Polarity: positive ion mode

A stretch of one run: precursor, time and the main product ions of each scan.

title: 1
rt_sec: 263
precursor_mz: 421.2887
|mass/charge|RA|
|-----|-----|
|79.0508|0.09|
|81.0706|0.08|
|85.0643|0.07|
|124.0804|0.07|
|141.0203|0.08|
|155.1122|0.07|
|159.0825|0.08|
|159.1205|0.08|
|205.1256|0.07|
|263.1578|0.07|
|275.0443|0.07|
|283.1125|0.07|
|311.1213|0.07|
|361.2315|0.19|
|363.2419|0.11|
|369.7241|0.07|
|378.0912|0.07|
|381.2136|0.08|
|401.2124|0.08|
|419.2401|0.64|
|419.2684|0.57|
|421.2917|1.00|

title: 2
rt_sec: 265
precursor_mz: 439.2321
|mass/charge|RA|
|-----|-----|
|95.0831|0.09|
|136.0822|0.09|
|166.0800|0.09|
|175.0750|0.12|
|175.1315|0.09|
|202.1221|0.09|
|224.1329|0.09|
|246.1508|0.30|
|264.1609|0.09|
|294.1162|0.14|
|303.1659|0.11|
|312.1278|0.13|
|348.8484|0.10|
|369.1848|0.09|
|419.2421|0.13|
|423.1262|0.18|
|423.1804|0.10|
|425.1855|0.09|
|436.2869|0.11|
|437.2490|0.31|
|437.3198|0.09|
|439.2321|1.00|

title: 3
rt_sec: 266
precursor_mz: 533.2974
|mass/charge|RA|
|-----|-----|
|89.0620|0.18|
|124.9883|0.13|
|133.0854|0.12|
|193.1264|0.10|
|199.0984|0.15|
|213.1189|0.17|
|231.1224|0.18|
|249.1074|0.12|
|251.1227|0.13|
|327.1879|0.11|
|333.1948|0.11|
|341.1942|0.13|
|383.1997|0.11|
|387.2060|0.13|
|392.2119|0.10|
|419.2284|0.17|
|477.3193|0.18|
|515.2905|0.20|
|530.3586|0.11|
|531.2302|0.16|
|531.2926|0.76|
|533.3047|1.00|

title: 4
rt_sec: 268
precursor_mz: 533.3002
|mass/charge|RA|
|-----|-----|
|125.0939|0.18|
|133.0839|0.18|
|145.1040|0.19|
|177.1083|0.16|
|191.1139|0.18|
|207.1273|0.17|
|212.1341|0.14|
|245.1400|0.19|
|333.1897|0.14|
|361.2138|0.14|
|369.2241|0.18|
|373.2218|0.17|
|387.2311|0.15|
|388.2353|0.14|
|391.2154|0.14|
|407.1901|0.15|
|495.3335|0.17|
|515.2855|0.24|
|517.3124|0.15|
|530.3333|0.14|
|531.2891|1.00|
|531.3525|0.30|

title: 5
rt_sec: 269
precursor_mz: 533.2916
|mass/charge|RA|
|-----|-----|
|97.0643|0.24|
|121.0598|0.19|
|125.0956|0.23|
|143.1045|0.20|
|201.1114|0.24|
|209.1456|0.21|
|223.1337|0.20|
|227.1292|0.38|
|235.0941|0.24|
|309.1651|0.29|
|331.1662|0.19|
|333.2017|0.30|
|335.1774|0.19|
|369.2240|0.32|
|419.2358|0.32|
|441.2541|0.21|
|459.2737|0.20|
|479.2831|0.23|
|515.2838|0.21|
|530.3108|0.29|
|531.2894|1.00|
|531.3541|0.39|

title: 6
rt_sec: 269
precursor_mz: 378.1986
|mass/charge|RA|
|-----|-----|
|131.0004|0.30|
|131.0883|0.36|
|159.1184|0.49|
|183.1145|0.38|
|183.1438|0.31|
|186.0673|0.30|
|191.0742|0.29|
|191.1473|0.37|
|211.1015|0.32|
|233.1540|0.40|
|241.0712|0.36|
|245.1082|0.29|
|255.1380|0.35|
|261.2012|0.34|
|291.1793|0.29|
|298.1624|0.38|
|319.1894|0.37|
|325.2565|0.35|
|338.1941|0.33|
|359.2576|0.34|
|360.1806|0.28|
|378.1966|1.00|

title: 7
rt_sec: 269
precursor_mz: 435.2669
|mass/charge|RA|
|-----|-----|
|107.0855|0.03|
|123.0414|0.04|
|149.0989|0.07|
|171.1099|0.04|
|189.1180|0.03|
|209.1136|0.03|
|227.1203|0.03|
|245.1388|0.06|
|287.0243|0.04|
|315.1163|0.03|
|349.9564|0.03|
|375.2080|0.04|
|377.2305|0.04|
|399.2345|0.05|
|400.2487|0.03|
|415.1526|0.05|
|415.2451|0.05|
|417.2287|0.05|
|417.2548|0.05|
|433.2261|0.14|
|433.2563|0.37|
|435.2710|1.00|

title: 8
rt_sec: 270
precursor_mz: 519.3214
|mass/charge|RA|
|-----|-----|
|93.0685|0.09|
|123.0820|0.09|
|157.0876|0.16|
|171.1228|0.08|
|175.0920|0.12|
|184.0863|0.09|
|227.1297|0.15|
|245.1428|0.09|
|255.1486|0.11|
|281.1443|0.09|
|333.1574|0.10|
|342.2363|0.09|
|345.2318|0.10|
|355.2113|0.14|
|361.2061|0.12|
|373.2216|0.16|
|377.1915|0.10|
|405.2328|0.11|
|484.3189|0.09|
|499.3037|0.12|
|517.2913|0.59|
|519.3286|1.00|

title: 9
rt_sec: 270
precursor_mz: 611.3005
|mass/charge|RA|
|-----|-----|
|85.0312|0.09|
|125.0957|0.11|
|133.0826|0.15|
|173.1055|0.11|
|183.1052|0.10|
|211.0826|0.17|
|215.1375|0.20|
|227.1274|0.15|
|239.1587|0.11|
|355.1879|0.13|
|361.1430|0.10|
|367.1887|0.12|
|383.2272|0.11|
|391.1802|0.18|
|415.2311|0.10|
|555.3406|0.13|
|575.3218|0.11|
|589.3123|0.13|
|608.3323|0.16|
|609.2458|0.11|
|609.3303|0.43|
|611.3010|1.00|

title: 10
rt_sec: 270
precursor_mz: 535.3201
|mass/charge|RA|
|-----|-----|
|125.0974|0.06|
|147.1154|0.07|
|173.0936|0.06|
|182.2288|0.07|
|191.1046|0.08|
|209.0750|0.08|
|231.1227|0.07|
|245.1455|0.06|
|319.1557|0.06|
|334.1741|0.08|
|335.1975|0.07|
|373.2316|0.09|
|419.2388|0.30|
|420.0963|0.07|
|433.2636|0.07|
|434.1949|0.07|
|477.2794|0.08|
|515.3016|0.09|
|532.2698|0.09|
|533.2767|0.43|
|533.3067|1.00|
|535.3237|0.94|

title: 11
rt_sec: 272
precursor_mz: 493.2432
|mass/charge|RA|
|-----|-----|
|101.0972|0.09|
|105.0736|0.10|
|124.0832|0.12|
|125.0973|0.11|
|209.1370|0.10|
|243.1331|0.10|
|249.1104|0.28|
|255.0762|0.10|
|285.0791|0.13|
|293.1959|0.15|
|303.1951|0.11|
|351.1443|0.10|
|364.2166|0.11|
|365.1870|0.14|
|377.0485|0.09|
|395.2582|0.09|
|475.2642|0.09|
|490.0134|0.11|
|491.1598|0.12|
|491.2682|0.28|
|491.3007|0.62|
|493.2464|1.00|

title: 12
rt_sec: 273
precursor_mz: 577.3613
|mass/charge|RA|
|-----|-----|
|125.0968|0.16|
|133.0640|0.13|
|157.0824|0.14|
|180.1121|0.14|
|193.0849|0.14|
|193.1190|0.17|
|207.1422|0.17|
|214.1206|0.16|
|227.1296|0.25|
|293.1692|0.20|
|337.2020|0.16|
|363.2137|0.13|
|369.2267|0.14|
|373.2189|0.23|
|379.2117|0.20|
|459.2435|0.13|
|465.2274|0.14|
|484.2204|0.13|
|503.2741|0.21|
|559.3418|0.34|
|575.2768|0.21|
|575.3198|1.00|

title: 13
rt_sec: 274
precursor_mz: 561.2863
|mass/charge|RA|
|-----|-----|
|97.1020|0.14|
|119.0892|0.14|
|133.0893|0.26|
|213.1178|0.26|
|227.0927|0.17|
|227.1284|0.30|
|245.1421|0.19|
|279.1772|0.14|
|287.1932|0.14|
|321.2125|0.15|
|339.0759|0.15|
|369.1851|0.15|
|373.1884|0.42|
|383.2091|0.21|
|397.2275|0.24|
|401.2119|0.21|
|415.2345|0.21|
|447.2757|0.15|
|525.2770|0.14|
|543.2786|0.33|
|558.3461|0.15|
|559.3197|1.00|

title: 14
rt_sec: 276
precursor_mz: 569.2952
|mass/charge|RA|
|-----|-----|
|123.0406|0.05|
|125.0983|0.09|
|221.1525|0.06|
|225.1460|0.10|
|239.1846|0.05|
|243.1647|0.08|
|251.1259|0.09|
|251.1707|0.06|
|251.2121|0.06|
|296.2342|0.05|
|340.1957|0.05|
|372.6658|0.06|
|377.0836|0.06|
|381.1786|0.05|
|392.8734|0.05|
|395.2069|0.15|
|410.2216|0.06|
|566.3095|0.06|
|566.3761|0.10|
|567.2753|0.14|
|567.3249|0.24|
|569.2919|1.00|

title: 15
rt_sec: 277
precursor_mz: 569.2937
|mass/charge|RA|
|-----|-----|
|89.0607|0.06|
|109.0640|0.04|
|125.0951|0.04|
|129.0914|0.04|
|133.0810|0.04|
|143.0873|0.04|
|227.1299|0.04|
|251.1250|0.05|
|257.1517|0.04|
|351.1833|0.03|
|381.1948|0.08|
|396.2009|0.03|
|409.1905|0.04|
|409.2179|0.07|
|531.3106|0.04|
|552.1490|0.04|
|555.2866|0.04|
|566.2998|0.06|
|566.3687|0.11|
|567.3218|0.19|
|567.4553|0.04|
|569.2932|1.00|

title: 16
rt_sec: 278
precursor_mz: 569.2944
|mass/charge|RA|
|-----|-----|
|89.0608|0.04|
|115.0741|0.03|
|133.0851|0.03|
|167.0698|0.04|
|171.1003|0.04|
|227.1281|0.05|
|250.1479|0.04|
|251.1049|0.04|
|320.2424|0.04|
|359.2061|0.04|
|381.1872|0.08|
|382.1901|0.05|
|409.1802|0.06|
|421.2086|0.04|
|437.2099|0.05|
|499.2701|0.04|
|535.3026|0.05|
|537.3191|0.04|
|566.3748|0.12|
|567.3171|0.12|
|567.3587|0.09|
|569.2957|1.00|

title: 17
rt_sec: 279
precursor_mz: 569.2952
|mass/charge|RA|
|-----|-----|
|115.0776|0.06|
|137.0620|0.07|
|159.1180|0.06|
|163.0313|0.06|
|209.1093|0.05|
|228.1362|0.08|
|253.2019|0.05|
|359.2177|0.11|
|379.1731|0.05|
|381.1930|0.14|
|388.2428|0.05|
|409.1757|0.07|
|409.2221|0.05|
|415.2322|0.07|
|423.1915|0.05|
|438.2190|0.05|
|536.3355|0.05|
|545.7017|0.06|
|550.2787|0.06|
|566.3733|0.07|
|567.3149|0.29|
|569.2921|1.00|

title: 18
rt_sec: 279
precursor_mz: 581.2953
|mass/charge|RA|
|-----|-----|
|124.0812|0.09|
|133.0941|0.09|
|147.1077|0.10|
|182.1187|0.07|
|207.1442|0.09|
|229.1457|0.11|
|231.1495|0.12|
|302.0928|0.06|
|303.1956|0.07|
|321.1685|0.09|
|343.1804|0.07|
|363.2198|0.06|
|463.2707|0.07|
|499.3323|0.07|
|503.3078|0.07|
|545.4087|0.07|
|561.3704|0.06|
|563.3872|0.08|
|578.3387|0.18|
|578.4100|0.07|
|579.3538|1.00|
|581.2934|0.84|

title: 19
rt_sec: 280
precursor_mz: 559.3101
|mass/charge|RA|
|-----|-----|
|123.0797|0.30|
|227.1312|0.33|
|245.1414|0.30|
|261.1535|0.33|
|275.1512|0.41|
|313.1708|0.30|
|347.6715|0.29|
|377.2332|0.34|
|387.2267|0.40|
|399.2053|0.54|
|399.2402|0.24|
|413.2549|0.29|
|446.2538|0.29|
|493.2446|0.25|
|503.3177|0.37|
|523.3259|0.30|
|539.3644|0.26|
|541.3052|0.66|
|542.3077|0.32|
|543.3317|0.32|
|557.2893|0.93|
|557.3318|1.00|

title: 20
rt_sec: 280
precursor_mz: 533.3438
|mass/charge|RA|
|-----|-----|
|85.0712|0.14|
|86.0988|0.22|
|125.0959|0.15|
|157.0903|0.17|
|189.1115|0.18|
|208.1047|0.14|
|213.1120|0.17|
|218.1553|0.14|
|229.1411|0.16|
|245.1321|0.14|
|333.1580|0.15|
|357.1914|0.15|
|373.2236|0.15|
|377.2177|0.14|
|387.2435|0.14|
|475.2874|0.18|
|513.2867|0.21|
|515.3227|0.17|
|518.3400|0.23|
|531.2502|0.15|
|531.2963|1.00|
|531.3679|0.47|

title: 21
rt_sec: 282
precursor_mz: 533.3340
|mass/charge|RA|
|-----|-----|
|97.1011|0.13|
|125.0975|0.16|
|153.0930|0.15|
|184.0743|0.22|
|189.1163|0.19|
|217.1428|0.27|
|243.1363|0.18|
|245.1386|0.33|
|345.2332|0.27|
|355.2109|0.33|
|360.2452|0.15|
|369.2303|0.16|
|373.2212|1.00|
|387.2364|0.39|
|497.3113|0.34|
|515.3209|0.81|
|516.3264|0.24|
|517.3078|0.20|
|518.3259|0.35|
|531.2558|0.18|
|531.2951|0.67|
|531.3635|0.23|

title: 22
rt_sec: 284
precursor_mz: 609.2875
|mass/charge|RA|
|-----|-----|
|89.0603|0.22|
|99.0790|0.07|
|133.0854|0.09|
|153.0940|0.07|
|165.0895|0.06|
|177.1138|0.06|
|209.0863|0.07|
|227.1290|0.06|
|234.0830|0.08|
|245.0694|0.07|
|351.1808|0.08|
|367.2115|0.06|
|421.1793|0.06|
|423.1965|0.07|
|443.1564|0.06|
|455.2054|0.06|
|591.3529|0.08|
|606.3759|0.06|
|607.3100|0.20|
|607.3535|0.15|
|607.4036|0.10|
|609.2875|1.00|

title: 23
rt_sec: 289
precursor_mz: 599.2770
|mass/charge|RA|
|-----|-----|
|89.0596|0.38|
|97.0633|0.11|
|125.0929|0.09|
|199.1095|0.09|
|227.1330|0.10|
|245.0709|0.11|
|268.1601|0.11|
|285.1096|0.14|
|289.1580|0.09|
|331.1530|0.10|
|341.2130|0.11|
|397.2158|0.10|
|409.2120|0.12|
|411.1750|0.21|
|411.2356|0.14|
|412.1729|0.14|
|413.2190|0.11|
|543.2935|0.11|
|565.2964|0.15|
|596.3136|0.33|
|597.3028|0.52|
|599.2745|1.00|

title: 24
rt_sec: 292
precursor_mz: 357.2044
|mass/charge|RA|
|-----|-----|
|97.1065|0.06|
|135.0850|0.05|
|167.0897|0.06|
|169.1259|0.07|
|177.1254|0.05|
|179.0390|0.06|
|181.0889|0.07|
|193.1517|0.05|
|194.0664|0.05|
|205.1438|0.07|
|206.1231|0.05|
|217.0725|0.06|
|261.1226|0.07|
|266.0761|0.05|
|272.1328|0.09|
|297.2065|0.07|
|315.2978|0.07|
|329.1028|0.05|
|347.2124|0.05|
|355.2463|0.13|
|355.2810|0.16|
|357.2010|1.00|

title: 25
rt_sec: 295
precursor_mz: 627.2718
|mass/charge|RA|
|-----|-----|
|89.0607|0.24|
|123.0777|0.13|
|211.0895|0.12|
|213.0476|0.12|
|214.1183|0.16|
|227.0561|0.11|
|227.1276|0.32|
|245.0704|0.25|
|249.0648|0.11|
|263.0724|0.14|
|284.0901|0.11|
|335.1806|0.11|
|436.2062|0.13|
|440.2896|0.13|
|453.1812|0.14|
|623.3027|0.15|
|624.0444|0.16|
|624.3062|1.00|
|624.4403|0.11|
|625.0413|0.12|
|625.3185|0.51|
|627.2740|0.78|

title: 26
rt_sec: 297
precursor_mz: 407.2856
|mass/charge|RA|
|-----|-----|
|99.0446|0.44|
|121.0384|0.74|
|133.0816|0.60|
|156.1436|0.42|
|166.0564|0.40|
|175.0775|0.55|
|184.0562|0.45|
|189.1367|0.48|
|199.1458|0.64|
|230.1514|0.56|
|231.1031|0.47|
|257.0465|0.47|
|259.0971|0.44|
|283.1293|0.52|
|313.1477|0.40|
|319.1901|0.67|
|331.2148|0.48|
|342.1902|0.41|
|375.3015|0.53|
|389.2406|1.00|
|405.2115|0.78|
|405.2590|0.59|

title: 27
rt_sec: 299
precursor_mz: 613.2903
|mass/charge|RA|
|-----|-----|
|97.0998|0.09|
|119.0845|0.07|
|125.0992|0.09|
|133.0855|0.17|
|147.0972|0.07|
|153.0977|0.08|
|177.1109|0.17|
|187.1118|0.08|
|227.0581|0.12|
|227.1259|0.18|
|245.0704|0.17|
|263.0830|0.17|
|387.2090|0.08|
|425.1773|0.16|
|426.1899|0.08|
|427.2314|0.09|
|501.2183|0.08|
|609.2869|0.08|
|610.3268|0.08|
|611.3130|0.42|
|611.4013|0.09|
|613.2898|1.00|

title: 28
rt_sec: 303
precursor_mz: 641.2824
|mass/charge|RA|
|-----|-----|
|89.0650|0.10|
|133.0870|0.08|
|175.1157|0.07|
|189.1185|0.08|
|221.1395|0.07|
|227.0617|0.17|
|227.1268|0.52|
|245.0731|0.15|
|263.0810|0.22|
|397.2202|0.09|
|453.1840|0.30|
|455.2315|0.13|
|471.1918|0.12|
|472.1936|0.10|
|539.3066|0.07|
|607.3074|0.10|
|625.3389|0.12|
|625.3907|0.07|
|638.3246|0.11|
|638.3821|0.13|
|639.3373|0.23|
|641.2833|1.00|

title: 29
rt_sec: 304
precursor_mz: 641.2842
|mass/charge|RA|
|-----|-----|
|89.0609|0.12|
|119.0864|0.05|
|133.0821|0.06|
|171.1039|0.06|
|209.0509|0.06|
|227.0525|0.12|
|227.1287|0.34|
|245.0675|0.19|
|263.0786|0.17|
|303.1067|0.08|
|415.1634|0.07|
|416.1774|0.05|
|453.1797|0.32|
|454.1891|0.06|
|455.2305|0.05|
|471.1905|0.11|
|472.1948|0.08|
|621.3565|0.05|
|638.3698|0.13|
|639.3382|0.10|
|639.3911|0.15|
|641.2834|1.00|

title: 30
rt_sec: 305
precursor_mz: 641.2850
|mass/charge|RA|
|-----|-----|
|89.0602|0.08|
|133.0834|0.12|
|177.1123|0.13|
|213.1158|0.08|
|227.1298|0.35|
|245.0759|0.15|
|263.0818|0.11|
|285.1024|0.08|
|285.1470|0.07|
|329.1755|0.09|
|335.2171|0.10|
|437.2207|0.08|
|453.1724|0.21|
|453.2456|0.08|
|471.1900|0.13|
|515.7032|0.08|
|535.3420|0.07|
|620.3787|0.08|
|638.3629|0.08|
|639.3517|0.08|
|639.3947|0.16|
|641.2857|1.00|

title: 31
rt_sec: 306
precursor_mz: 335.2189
|mass/charge|RA|
|-----|-----|
|113.0940|0.04|
|119.0863|0.09|
|123.1118|0.04|
|135.0051|0.04|
|143.0758|0.04|
|168.0700|0.05|
|174.1489|0.04|
|175.1060|0.04|
|181.1141|0.04|
|200.0546|0.04|
|205.1373|0.07|
|215.1018|0.04|
|223.9868|0.04|
|226.0416|0.04|
|231.1883|0.04|
|255.0908|0.04|
|260.1487|0.05|
|281.1553|0.04|
|283.1570|0.04|
|307.2090|0.04|
|333.2092|0.07|
|335.2230|1.00|

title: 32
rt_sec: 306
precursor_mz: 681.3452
|mass/charge|RA|
|-----|-----|
|86.0626|0.10|
|89.0587|0.10|
|109.1005|0.12|
|129.0748|0.07|
|133.0849|0.13|
|173.1163|0.08|
|222.1398|0.09|
|227.1311|0.08|
|251.1399|0.08|
|271.1595|0.12|
|341.1912|0.12|
|437.2037|0.08|
|493.2427|0.14|
|493.2948|0.09|
|508.3116|0.08|
|677.3359|0.09|
|678.3184|0.18|
|678.4163|0.22|
|679.3336|0.37|
|679.3846|0.17|
|679.4635|0.45|
|681.3463|1.00|

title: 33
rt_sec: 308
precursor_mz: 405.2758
|mass/charge|RA|
|-----|-----|
|85.0640|0.14|
|165.0884|0.09|
|205.0990|0.09|
|214.1442|0.08|
|243.0657|0.08|
|245.0701|0.09|
|249.1395|0.09|
|295.1250|0.13|
|319.0398|0.09|
|329.0867|0.09|
|363.3152|0.11|
|365.2045|0.09|
|369.2348|0.08|
|370.2321|0.09|
|385.2770|0.11|
|385.3080|0.11|
|387.2601|0.11|
|403.2007|0.19|
|403.2482|0.33|
|403.2853|0.29|
|403.6895|0.10|
|405.2706|1.00|

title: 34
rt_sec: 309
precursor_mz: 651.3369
|mass/charge|RA|
|-----|-----|
|83.0540|0.11|
|113.0586|0.11|
|123.0430|0.11|
|131.0694|0.10|
|133.0840|0.10|
|173.1171|0.11|
|193.1575|0.10|
|205.1445|0.16|
|239.1375|0.13|
|304.1712|0.11|
|333.1684|0.12|
|335.2002|0.20|
|371.2272|0.14|
|387.2453|0.12|
|411.1775|0.10|
|461.2798|0.13|
|468.2648|0.12|
|613.3504|0.11|
|648.3674|0.14|
|648.4155|0.18|
|649.3582|0.76|
|651.3405|1.00|

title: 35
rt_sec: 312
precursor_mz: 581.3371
|mass/charge|RA|
|-----|-----|
|102.0714|0.11|
|111.0801|0.15|
|155.1016|0.13|
|195.1147|0.11|
|201.1281|0.12|
|209.1140|0.11|
|229.0712|0.11|
|277.1493|0.13|
|319.1765|0.11|
|360.2216|0.12|
|398.2944|0.11|
|406.2266|0.12|
|416.2897|0.12|
|419.2393|0.13|
|421.7009|0.12|
|437.2342|0.12|
|466.2792|0.12|
|521.3084|0.11|
|525.2885|0.11|
|578.3467|0.22|
|579.3564|0.56|
|581.3307|1.00|

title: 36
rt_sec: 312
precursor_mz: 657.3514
|mass/charge|RA|
|-----|-----|
|89.0586|0.15|
|133.0873|0.65|
|171.1020|0.22|
|177.1087|0.20|
|189.1136|0.14|
|227.1275|1.00|
|228.1366|0.20|
|229.0777|0.17|
|309.1794|0.14|
|397.2268|0.32|
|415.2346|0.44|
|451.2332|0.34|
|469.2474|0.69|
|470.2553|0.31|
|622.3212|0.18|
|639.3387|0.49|
|640.3441|0.24|
|654.3450|0.44|
|654.3900|0.17|
|655.1624|0.22|
|655.3600|0.28|
|655.4147|0.33|

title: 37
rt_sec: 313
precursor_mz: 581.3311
|mass/charge|RA|
|-----|-----|
|89.0592|0.17|
|115.0735|0.34|
|133.1027|0.13|
|135.1178|0.19|
|141.0904|0.16|
|146.0938|0.13|
|182.1278|0.16|
|205.0913|0.19|
|231.1416|0.17|
|249.1732|0.12|
|267.1573|0.19|
|331.1946|0.13|
|335.1858|0.17|
|336.1920|0.13|
|400.3206|0.16|
|407.2337|0.21|
|416.2116|0.13|
|435.2844|0.13|
|561.3823|0.31|
|578.3549|0.41|
|578.3953|0.13|
|579.3462|1.00|

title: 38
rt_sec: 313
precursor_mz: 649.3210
|mass/charge|RA|
|-----|-----|
|89.0580|0.09|
|177.1113|0.13|
|181.0885|0.11|
|193.0918|0.09|
|207.1382|0.08|
|227.1288|0.07|
|235.0916|0.09|
|250.1086|0.07|
|279.1581|0.09|
|311.1814|0.10|
|335.2190|0.12|
|336.2276|0.08|
|339.2212|0.09|
|461.2143|0.10|
|475.2257|0.08|
|565.3607|0.07|
|603.3986|0.07|
|646.3540|0.08|
|646.3959|0.12|
|647.3443|0.27|
|647.3980|0.24|
|649.3207|1.00|

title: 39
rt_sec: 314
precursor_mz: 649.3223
|mass/charge|RA|
|-----|-----|
|89.0586|0.04|
|124.0805|0.05|
|133.0921|0.06|
|158.1109|0.04|
|167.1050|0.04|
|171.1109|0.04|
|281.8324|0.04|
|335.2193|0.04|
|351.1791|0.04|
|365.2240|0.04|
|386.1907|0.04|
|423.1925|0.07|
|429.2636|0.04|
|451.2039|0.04|
|461.2144|0.04|
|506.8126|0.03|
|641.3475|0.05|
|645.7147|0.04|
|646.3884|0.06|
|647.3144|0.06|
|647.3838|0.16|
|649.3192|1.00|

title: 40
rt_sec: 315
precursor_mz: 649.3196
|mass/charge|RA|
|-----|-----|
|87.0443|0.08|
|89.0630|0.15|
|143.0667|0.07|
|177.1116|0.09|
|184.0730|0.08|
|191.1065|0.09|
|206.1431|0.07|
|213.0965|0.06|
|213.1216|0.07|
|269.1395|0.08|
|291.2001|0.08|
|331.1608|0.07|
|461.1957|0.07|
|475.2215|0.12|
|491.3075|0.08|
|610.3683|0.09|
|646.3577|0.07|
|646.3947|0.08|
|646.5102|0.07|
|647.3740|0.17|
|647.4169|0.26|
|649.3248|1.00|

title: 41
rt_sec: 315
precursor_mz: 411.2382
|mass/charge|RA|
|-----|-----|
|95.0887|0.07|
|107.0867|0.07|
|125.0959|0.10|
|131.0829|0.07|
|133.1009|0.07|
|143.1079|0.09|
|195.1408|0.11|
|197.1250|0.08|
|211.0915|0.12|
|217.0727|0.07|
|231.1325|0.12|
|255.0850|0.10|
|259.1327|0.07|
|265.1808|0.10|
|327.1476|0.09|
|366.9550|0.09|
|375.2631|0.07|
|409.0807|0.08|
|409.2062|0.16|
|409.2567|0.11|
|409.2991|0.13|
|411.2350|1.00|

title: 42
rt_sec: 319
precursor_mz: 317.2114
|mass/charge|RA|
|-----|-----|
|85.1019|0.05|
|123.0787|0.03|
|135.1176|0.03|
|143.0838|0.03|
|147.1154|0.03|
|169.1028|0.03|
|171.1140|0.03|
|183.1342|0.02|
|197.1324|0.03|
|211.1419|0.05|
|223.0582|0.03|
|243.2265|0.03|
|253.1769|0.03|
|263.2353|0.02|
|265.1547|0.02|
|271.2062|0.07|
|275.1653|0.03|
|288.1714|0.03|
|299.2046|0.04|
|299.2550|0.04|
|315.2657|0.03|
|317.2091|1.00|

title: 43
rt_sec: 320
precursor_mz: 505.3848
|mass/charge|RA|
|-----|-----|
|81.0733|0.04|
|145.0996|0.07|
|166.0907|0.05|
|193.1604|0.05|
|197.1369|0.06|
|225.0590|0.05|
|225.0989|0.27|
|289.1810|0.04|
|347.1888|0.04|
|350.3182|0.68|
|351.3232|0.12|
|397.7262|0.05|
|411.2740|0.04|
|423.3067|0.04|
|467.2789|0.04|
|501.3180|0.04|
|502.2920|0.07|
|502.3291|0.08|
|502.3722|0.04|
|503.3027|0.29|
|503.3456|0.22|
|505.3879|1.00|

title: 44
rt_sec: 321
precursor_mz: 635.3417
|mass/charge|RA|
|-----|-----|
|89.0596|0.15|
|163.1094|0.08|
|176.1070|0.08|
|213.1186|0.11|
|227.1288|0.19|
|249.1169|0.15|
|308.2085|0.09|
|317.1644|0.09|
|317.2048|0.08|
|318.2089|0.08|
|319.2267|0.09|
|350.3169|0.16|
|391.2989|0.09|
|448.2346|0.10|
|475.2333|0.14|
|608.3465|0.09|
|632.3450|0.23|
|632.4064|0.14|
|633.3453|0.18|
|633.3627|0.19|
|633.4267|0.15|
|635.3387|1.00|

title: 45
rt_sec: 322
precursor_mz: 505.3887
|mass/charge|RA|
|-----|-----|
|95.0904|0.05|
|99.0816|0.06|
|102.0625|0.06|
|120.0927|0.05|
|225.0975|0.15|
|226.1022|0.06|
|280.2598|0.06|
|301.2169|0.05|
|308.2025|0.05|
|333.1081|0.04|
|350.3157|0.67|
|351.3251|0.30|
|352.3184|0.06|
|453.3380|0.05|
|487.3372|0.06|
|489.2806|0.04|
|502.2779|0.05|
|502.3048|0.05|
|503.2163|0.05|
|503.3009|0.20|
|503.3379|0.28|
|505.3855|1.00|

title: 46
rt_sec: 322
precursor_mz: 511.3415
|mass/charge|RA|
|-----|-----|
|95.0844|0.06|
|102.0655|0.04|
|135.1189|0.04|
|153.0988|0.03|
|155.1057|0.06|
|163.1120|0.05|
|165.0874|0.05|
|177.1316|0.03|
|185.1175|0.06|
|208.1005|0.04|
|221.1420|0.04|
|339.1863|0.04|
|419.2421|0.04|
|436.3051|0.03|
|455.3104|0.04|
|473.2572|0.04|
|494.3085|0.04|
|507.8963|0.04|
|508.3315|0.07|
|509.3161|0.07|
|509.3614|0.04|
|511.3397|1.00|

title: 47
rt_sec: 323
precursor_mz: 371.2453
|mass/charge|RA|
|-----|-----|
|84.9672|0.09|
|85.0315|0.08|
|95.0826|0.12|
|97.0985|0.15|
|125.0593|0.09|
|125.0976|0.17|
|127.1128|0.24|
|137.1234|0.12|
|175.1140|0.20|
|176.0575|0.08|
|189.1112|0.24|
|231.1711|0.08|
|237.0413|0.11|
|300.1211|0.09|
|317.1618|0.09|
|345.1397|0.09|
|347.1250|0.11|
|356.1970|0.10|
|369.1442|0.09|
|369.3336|0.09|
|369.3555|0.10|
|371.2430|1.00|

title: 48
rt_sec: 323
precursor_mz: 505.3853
|mass/charge|RA|
|-----|-----|
|142.0946|0.06|
|201.1705|0.07|
|209.1424|0.06|
|225.1005|0.32|
|252.1643|0.06|
|257.0661|0.06|
|279.2025|0.06|
|317.1713|0.11|
|330.2340|0.06|
|350.3181|1.00|
|351.3217|0.11|
|352.3282|0.09|
|415.3091|0.06|
|453.3439|0.12|
|484.3296|0.06|
|485.3221|0.09|
|502.2925|0.08|
|502.3231|0.09|
|503.2465|0.11|
|503.2978|0.47|
|503.3434|0.25|
|505.3840|0.89|

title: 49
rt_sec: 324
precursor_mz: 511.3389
|mass/charge|RA|
|-----|-----|
|79.0531|0.08|
|81.0694|0.11|
|139.1100|0.06|
|214.2345|0.07|
|225.1565|0.07|
|289.1944|0.10|
|336.1781|0.07|
|374.2124|0.07|
|388.1867|0.09|
|398.2646|0.07|
|424.1538|0.08|
|453.2664|0.09|
|477.3742|0.10|
|479.2835|0.09|
|481.2298|0.07|
|495.3274|0.07|
|498.3100|0.07|
|505.3235|0.11|
|509.2229|0.06|
|509.3056|0.15|
|509.3676|0.09|
|511.3435|1.00|

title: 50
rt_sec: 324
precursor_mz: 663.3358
|mass/charge|RA|
|-----|-----|
|89.0606|0.03|
|119.0839|0.03|
|135.1172|0.04|
|145.0983|0.03|
|161.1234|0.03|
|177.1188|0.03|
|180.1080|0.03|
|184.0767|0.03|
|206.1302|0.03|
|227.1288|0.07|
|229.1244|0.03|
|249.1077|0.07|
|327.1777|0.03|
|369.1493|0.02|
|378.2291|0.03|
|437.2142|0.03|
|475.2283|0.07|
|487.2579|0.02|
|529.3218|0.03|
|660.3386|0.03|
|661.3919|0.11|
|663.3369|1.00|

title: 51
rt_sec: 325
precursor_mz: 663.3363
|mass/charge|RA|
|-----|-----|
|133.0871|0.09|
|141.0989|0.02|
|157.1026|0.03|
|167.1086|0.03|
|177.1122|0.05|
|193.1208|0.03|
|249.1058|0.11|
|249.8038|0.03|
|351.2417|0.03|
|437.2061|0.03|
|438.2171|0.05|
|449.2739|0.03|
|457.2856|0.03|
|475.2235|0.04|
|475.3003|0.02|
|476.2257|0.03|
|625.4198|0.03|
|643.3948|0.03|
|660.3526|0.04|
|661.3675|0.08|
|661.4566|0.04|
|663.3349|1.00|

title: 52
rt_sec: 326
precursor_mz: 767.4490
|mass/charge|RA|
|-----|-----|
|89.0607|0.09|
|133.0843|0.09|
|153.1291|0.06|
|177.1073|0.06|
|262.1777|0.06|
|297.1877|0.07|
|331.2041|0.06|
|351.2217|0.06|
|437.2163|0.08|
|477.2734|0.09|
|511.3418|0.09|
|701.3619|0.07|
|711.4521|0.07|
|747.4296|0.06|
|749.4413|0.07|
|763.4116|0.09|
|763.5180|0.09|
|764.4285|0.10|
|764.5001|0.06|
|765.3985|0.27|
|765.4467|0.26|
|767.4561|1.00|

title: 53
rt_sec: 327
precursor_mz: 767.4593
|mass/charge|RA|
|-----|-----|
|107.0820|0.06|
|193.1238|0.09|
|209.1179|0.08|
|211.0957|0.08|
|243.0496|0.06|
|257.1561|0.08|
|290.1799|0.06|
|291.1679|0.06|
|353.2355|0.07|
|404.2414|0.06|
|437.2347|0.07|
|461.1880|0.07|
|501.3084|0.07|
|511.3473|0.07|
|746.8545|0.06|
|747.3876|0.06|
|750.4396|0.07|
|751.4344|0.08|
|763.4495|0.06|
|764.4328|0.08|
|765.4385|0.35|
|767.4561|1.00|

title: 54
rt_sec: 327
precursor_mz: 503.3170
|mass/charge|RA|
|-----|-----|
|107.0822|0.07|
|211.1073|0.07|
|225.0996|0.33|
|231.0622|0.08|
|245.0749|0.07|
|245.1544|0.09|
|247.1905|0.07|
|282.2792|0.10|
|300.1912|0.07|
|302.8709|0.08|
|345.1762|0.09|
|345.2141|0.10|
|350.3198|1.00|
|351.3189|0.08|
|453.3404|0.06|
|460.3714|0.07|
|467.3513|0.08|
|471.3473|0.07|
|500.3109|0.09|
|501.2845|0.26|
|501.3312|0.36|
|503.3232|0.80|

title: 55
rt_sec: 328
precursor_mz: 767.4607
|mass/charge|RA|
|-----|-----|
|109.1000|0.06|
|115.0760|0.08|
|123.0817|0.08|
|126.0997|0.06|
|133.0816|0.07|
|175.1043|0.05|
|195.1687|0.05|
|202.7959|0.06|
|211.1414|0.05|
|281.0298|0.05|
|327.2023|0.05|
|340.1565|0.05|
|373.2664|0.05|
|459.2576|0.05|
|511.3485|0.07|
|513.3448|0.05|
|539.2407|0.06|
|763.4485|0.08|
|764.4327|0.08|
|764.4890|0.05|
|765.4376|0.18|
|767.4635|1.00|

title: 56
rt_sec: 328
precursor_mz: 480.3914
|mass/charge|RA|
|-----|-----|
|81.0359|0.08|
|153.0902|0.14|
|188.1190|0.09|
|199.1833|0.14|
|200.1014|0.38|
|213.1391|0.08|
|219.1382|0.08|
|223.2148|0.08|
|225.1269|0.09|
|281.1733|0.08|
|282.2730|0.15|
|286.1309|0.10|
|325.2247|0.08|
|337.2790|0.10|
|350.3144|1.00|
|351.3173|0.23|
|405.1645|0.22|
|423.1655|0.09|
|461.1983|0.11|
|477.2858|0.09|
|478.4155|0.26|
|480.3910|0.83|

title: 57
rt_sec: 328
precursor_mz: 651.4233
|mass/charge|RA|
|-----|-----|
|101.0771|0.09|
|189.1178|0.08|
|195.1189|0.09|
|240.2681|0.13|
|253.1547|0.09|
|323.2065|0.08|
|333.2000|0.12|
|335.2206|0.18|
|337.1750|0.21|
|339.1853|0.09|
|339.2436|0.12|
|422.2495|0.09|
|439.2387|0.09|
|463.3013|0.10|
|488.2964|0.09|
|490.2849|0.10|
|491.3124|0.17|
|607.3173|0.08|
|649.3069|0.14|
|649.3524|0.12|
|649.4176|0.30|
|651.4271|1.00|

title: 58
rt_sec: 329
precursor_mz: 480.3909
|mass/charge|RA|
|-----|-----|
|125.0928|0.07|
|127.0740|0.09|
|137.0005|0.08|
|143.0297|0.07|
|189.0460|0.07|
|199.1692|0.17|
|200.1035|0.30|
|245.0779|0.10|
|281.2958|0.08|
|294.6754|0.07|
|328.6758|0.07|
|337.2861|0.10|
|350.3188|0.72|
|351.3156|0.21|
|405.1671|0.07|
|420.2908|0.07|
|428.1935|0.09|
|460.3396|0.10|
|477.2852|0.16|
|478.3284|0.08|
|478.4126|0.33|
|480.3903|1.00|

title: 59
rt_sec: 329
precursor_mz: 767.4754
|mass/charge|RA|
|-----|-----|
|89.0639|0.11|
|149.0984|0.12|
|171.1032|0.11|
|184.0711|0.12|
|191.1176|0.11|
|211.0944|0.15|
|227.0766|0.09|
|227.1348|0.11|
|349.0764|0.10|
|422.2348|0.11|
|437.2004|0.11|
|521.2788|0.12|
|527.3262|0.11|
|530.6913|0.10|
|535.3202|0.12|
|579.3551|0.22|
|581.3672|0.12|
|651.3057|0.10|
|751.4232|0.14|
|763.4239|0.13|
|764.4473|0.12|
|765.4457|1.00|

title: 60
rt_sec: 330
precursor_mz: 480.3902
|mass/charge|RA|
|-----|-----|
|135.0740|0.07|
|147.0395|0.06|
|189.1636|0.07|
|193.1091|0.06|
|199.1708|0.16|
|200.1040|0.10|
|204.8723|0.06|
|214.1301|0.12|
|221.1493|0.06|
|240.2464|0.06|
|281.2956|0.10|
|337.2699|0.08|
|350.3191|1.00|
|351.3181|0.19|
|352.1616|0.07|
|387.1559|0.11|
|405.1723|0.08|
|423.1469|0.09|
|477.2557|0.09|
|477.3174|0.11|
|478.4106|0.22|
|480.3899|0.78|
